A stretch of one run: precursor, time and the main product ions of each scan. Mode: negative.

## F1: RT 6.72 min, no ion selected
ABUNDANT [over 25%] | 255.2000

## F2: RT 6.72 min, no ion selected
ABUNDANT [over 25%] | 255.2000

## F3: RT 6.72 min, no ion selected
ABUNDANT [over 25%] | 255.2000

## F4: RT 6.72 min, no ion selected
ABUNDANT [over 25%] | 288.2900

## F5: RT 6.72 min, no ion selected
ABUNDANT [over 25%] | 241.2000

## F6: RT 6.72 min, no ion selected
ABUNDANT [over 25%] | 241.0000

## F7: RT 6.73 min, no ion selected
ABUNDANT [over 25%] | 255.2000

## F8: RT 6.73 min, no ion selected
ABUNDANT [over 25%] | 255.2000

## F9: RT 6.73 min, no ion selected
ABUNDANT [over 25%] | 255.2000

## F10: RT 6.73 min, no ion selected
ABUNDANT [over 25%] | 255.2000

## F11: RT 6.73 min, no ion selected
ABUNDANT [over 25%] | 288.2900

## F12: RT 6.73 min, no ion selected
ABUNDANT [over 25%] | 241.2000

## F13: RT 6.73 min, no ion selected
ABUNDANT [over 25%] | 241.0000

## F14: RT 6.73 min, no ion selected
ABUNDANT [over 25%] | 255.2000

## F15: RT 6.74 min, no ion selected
ABUNDANT [over 25%] | 255.2000

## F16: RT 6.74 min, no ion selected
ABUNDANT [over 25%] | 255.2000

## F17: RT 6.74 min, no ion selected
ABUNDANT [over 25%] | 255.2000

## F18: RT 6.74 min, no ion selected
ABUNDANT [over 25%] | 288.2900

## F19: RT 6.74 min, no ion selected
ABUNDANT [over 25%] | 241.2000

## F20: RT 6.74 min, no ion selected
ABUNDANT [over 25%] | 241.0000

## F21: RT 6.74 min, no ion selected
ABUNDANT [over 25%] | 255.2000

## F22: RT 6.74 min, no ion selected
ABUNDANT [over 25%] | 255.2000

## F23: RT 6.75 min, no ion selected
ABUNDANT [over 25%] | 255.2000

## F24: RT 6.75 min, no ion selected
ABUNDANT [over 25%] | 255.2000

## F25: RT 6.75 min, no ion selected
ABUNDANT [over 25%] | 288.2900

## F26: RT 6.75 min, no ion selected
ABUNDANT [over 25%] | 241.2000

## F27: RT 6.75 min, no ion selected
ABUNDANT [over 25%] | 241.0000

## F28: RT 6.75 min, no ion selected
ABUNDANT [over 25%] | 255.2000

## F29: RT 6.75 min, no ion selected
ABUNDANT [over 25%] | 255.2000

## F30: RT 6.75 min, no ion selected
ABUNDANT [over 25%] | 255.2000

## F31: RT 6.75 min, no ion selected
ABUNDANT [over 25%] | 255.2000

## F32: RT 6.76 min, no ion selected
ABUNDANT [over 25%] | 288.2900

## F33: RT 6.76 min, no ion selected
ABUNDANT [over 25%] | 241.2000

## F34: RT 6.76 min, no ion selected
ABUNDANT [over 25%] | 241.0000

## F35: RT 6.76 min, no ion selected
ABUNDANT [over 25%] | 255.2000

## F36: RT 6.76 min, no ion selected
ABUNDANT [over 25%] | 255.2000

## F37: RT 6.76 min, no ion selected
ABUNDANT [over 25%] | 255.2000

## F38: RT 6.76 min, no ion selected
ABUNDANT [over 25%] | 255.2000

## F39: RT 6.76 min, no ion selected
ABUNDANT [over 25%] | 288.2900

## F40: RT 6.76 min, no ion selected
ABUNDANT [over 25%] | 241.2000

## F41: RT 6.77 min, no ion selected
ABUNDANT [over 25%] | 241.0000

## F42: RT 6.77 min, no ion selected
ABUNDANT [over 25%] | 255.2000

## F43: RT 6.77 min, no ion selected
ABUNDANT [over 25%] | 255.2000

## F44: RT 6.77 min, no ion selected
ABUNDANT [over 25%] | 255.2000

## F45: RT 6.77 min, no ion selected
ABUNDANT [over 25%] | 255.2000

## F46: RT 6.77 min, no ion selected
ABUNDANT [over 25%] | 288.2900

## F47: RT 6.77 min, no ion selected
ABUNDANT [over 25%] | 241.2000

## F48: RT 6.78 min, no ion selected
ABUNDANT [over 25%] | 241.0000

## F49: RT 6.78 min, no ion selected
ABUNDANT [over 25%] | 255.2000

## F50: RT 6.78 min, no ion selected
ABUNDANT [over 25%] | 255.2000

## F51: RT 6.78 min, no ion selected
ABUNDANT [over 25%] | 255.2000

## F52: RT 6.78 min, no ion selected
ABUNDANT [over 25%] | 255.2000

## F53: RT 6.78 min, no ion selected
ABUNDANT [over 25%] | 288.2900

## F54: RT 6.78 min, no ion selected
ABUNDANT [over 25%] | 241.2000

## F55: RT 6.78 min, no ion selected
ABUNDANT [over 25%] | 241.0000

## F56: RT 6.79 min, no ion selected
ABUNDANT [over 25%] | 255.2000

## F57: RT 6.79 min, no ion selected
ABUNDANT [over 25%] | 255.2000

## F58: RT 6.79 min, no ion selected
ABUNDANT [over 25%] | 255.2000

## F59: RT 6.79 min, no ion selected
ABUNDANT [over 25%] | 255.2000

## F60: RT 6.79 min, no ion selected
ABUNDANT [over 25%] | 288.2900

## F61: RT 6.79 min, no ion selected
ABUNDANT [over 25%] | 241.2000

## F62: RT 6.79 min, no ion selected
ABUNDANT [over 25%] | 241.0000

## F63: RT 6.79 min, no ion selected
ABUNDANT [over 25%] | 255.2000

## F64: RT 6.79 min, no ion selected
ABUNDANT [over 25%] | 255.2000

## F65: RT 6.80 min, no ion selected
ABUNDANT [over 25%] | 255.2000

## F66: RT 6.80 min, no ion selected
ABUNDANT [over 25%] | 255.2000

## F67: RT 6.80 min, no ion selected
ABUNDANT [over 25%] | 288.2900

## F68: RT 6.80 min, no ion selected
ABUNDANT [over 25%] | 241.2000

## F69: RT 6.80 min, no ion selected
ABUNDANT [over 25%] | 241.0000

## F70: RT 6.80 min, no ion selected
ABUNDANT [over 25%] | 255.2000

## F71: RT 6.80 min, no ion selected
ABUNDANT [over 25%] | 255.2000

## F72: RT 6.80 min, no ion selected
ABUNDANT [over 25%] | 255.2000

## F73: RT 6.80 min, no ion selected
ABUNDANT [over 25%] | 255.2000

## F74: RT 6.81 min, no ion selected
ABUNDANT [over 25%] | 288.2900

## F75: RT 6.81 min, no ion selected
ABUNDANT [over 25%] | 241.2000

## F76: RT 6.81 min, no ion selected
ABUNDANT [over 25%] | 241.0000

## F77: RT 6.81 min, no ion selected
ABUNDANT [over 25%] | 255.2000

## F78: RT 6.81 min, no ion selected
ABUNDANT [over 25%] | 255.2000

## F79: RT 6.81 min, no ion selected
ABUNDANT [over 25%] | 255.2000

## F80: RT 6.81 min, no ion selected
ABUNDANT [over 25%] | 255.2000

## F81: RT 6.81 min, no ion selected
ABUNDANT [over 25%] | 288.2900

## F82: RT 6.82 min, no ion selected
ABUNDANT [over 25%] | 241.2000

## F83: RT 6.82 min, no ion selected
ABUNDANT [over 25%] | 241.0000

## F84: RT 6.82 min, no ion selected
ABUNDANT [over 25%] | 255.2000

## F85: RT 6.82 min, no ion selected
ABUNDANT [over 25%] | 255.2000

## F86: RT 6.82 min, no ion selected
ABUNDANT [over 25%] | 255.2000

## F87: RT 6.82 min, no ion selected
ABUNDANT [over 25%] | 255.2000

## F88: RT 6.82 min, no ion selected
ABUNDANT [over 25%] | 288.2900

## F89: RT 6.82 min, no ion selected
ABUNDANT [over 25%] | 241.2000

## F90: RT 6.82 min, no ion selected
ABUNDANT [over 25%] | 241.0000

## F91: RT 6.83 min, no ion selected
ABUNDANT [over 25%] | 255.2000

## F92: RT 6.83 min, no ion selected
ABUNDANT [over 25%] | 255.2000

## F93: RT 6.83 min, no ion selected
ABUNDANT [over 25%] | 255.2000

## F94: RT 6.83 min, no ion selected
ABUNDANT [over 25%] | 255.2000

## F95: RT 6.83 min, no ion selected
ABUNDANT [over 25%] | 288.2900

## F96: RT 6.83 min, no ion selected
ABUNDANT [over 25%] | 241.2000

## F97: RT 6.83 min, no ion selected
ABUNDANT [over 25%] | 241.0000

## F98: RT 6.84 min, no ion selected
ABUNDANT [over 25%] | 255.2000

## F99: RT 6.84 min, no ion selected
ABUNDANT [over 25%] | 255.2000

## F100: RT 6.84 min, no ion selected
ABUNDANT [over 25%] | 255.2000

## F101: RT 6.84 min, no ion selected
ABUNDANT [over 25%] | 255.2000

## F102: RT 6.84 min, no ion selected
ABUNDANT [over 25%] | 288.2900

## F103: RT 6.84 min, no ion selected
ABUNDANT [over 25%] | 241.2000

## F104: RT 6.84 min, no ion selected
ABUNDANT [over 25%] | 241.0000

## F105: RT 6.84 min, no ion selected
ABUNDANT [over 25%] | 255.2000

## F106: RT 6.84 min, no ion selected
ABUNDANT [over 25%] | 255.2000

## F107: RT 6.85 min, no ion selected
ABUNDANT [over 25%] | 255.2000

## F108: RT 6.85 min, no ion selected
ABUNDANT [over 25%] | 255.2000

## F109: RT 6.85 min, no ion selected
ABUNDANT [over 25%] | 288.2900

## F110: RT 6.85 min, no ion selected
ABUNDANT [over 25%] | 241.2000

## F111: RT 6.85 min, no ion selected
ABUNDANT [over 25%] | 241.0000

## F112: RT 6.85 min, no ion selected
ABUNDANT [over 25%] | 255.2000

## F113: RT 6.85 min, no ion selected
ABUNDANT [over 25%] | 255.2000

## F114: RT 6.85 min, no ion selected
ABUNDANT [over 25%] | 255.2000

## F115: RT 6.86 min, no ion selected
ABUNDANT [over 25%] | 255.2000

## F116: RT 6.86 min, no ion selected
ABUNDANT [over 25%] | 288.2900

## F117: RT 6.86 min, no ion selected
ABUNDANT [over 25%] | 241.2000

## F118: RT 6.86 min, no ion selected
ABUNDANT [over 25%] | 241.0000

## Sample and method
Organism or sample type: Mus musculus
Instrument: Agilent 6460 QQQ
Run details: treatment: MED1 low-complexity domain with 150 nM RNA; material: liver metabolite extract with MED1 condensates; fraction: input; method: standard dilution 1 in 20; extract: no heat step; metabolite timing: added before incubation
Dataset: Biomolecular condensates create phospholipid-enriched microenvironments (Part 6)
Repository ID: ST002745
